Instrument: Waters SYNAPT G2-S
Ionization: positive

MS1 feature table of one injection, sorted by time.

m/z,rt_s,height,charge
158.971,123,1.6e2,-
240.885,123,1.4e2,-
365.103,123,1.3e2,-
277.873,123,1.2e2,-
203.902,123,1.1e2,-
217.860,123,1.0e2,-
293.844,123,1.0e2,-
132.969,123,1.0e2,-
148.978,124,2.0e2,-
138.971,124,1.6e2,-
285.279,124,1.2e2,-
226.925,124,1.2e2,-
281.052,126,1.6e2,-
194.935,126,1.4e2,-
254.869,126,1.2e2,-
228.896,127,1.6e2,-
244.916,127,1.1e2,-
131.083,127,1.1e2,-
217.940,127,1.0e2,-
178.909,128,1.8e2,-
391.283,128,1.4e2,-
125.986,128,1.3e2,-
189.938,128,1.2e2,-
293.110,128,1.0e2,-
196.919,129,2.4e2,-
276.893,129,1.3e2,-
270.884,129,1.2e2,-
168.956,129,1.2e2,-
136.035,129,1.2e2,-
117.960,129,1.0e2,-
239.236,129,9.8e1,-
195.958,130,2.2e2,-
186.186,130,1.0e2,-
280.874,131,2.2e2,-
276.903,131,1.4e2,-
184.993,131,1.4e2,-
128.986,131,1.1e2,-
132.976,131,1.1e2,-
267.902,131,1.1e2,-
275.888,131,1.1e2,-
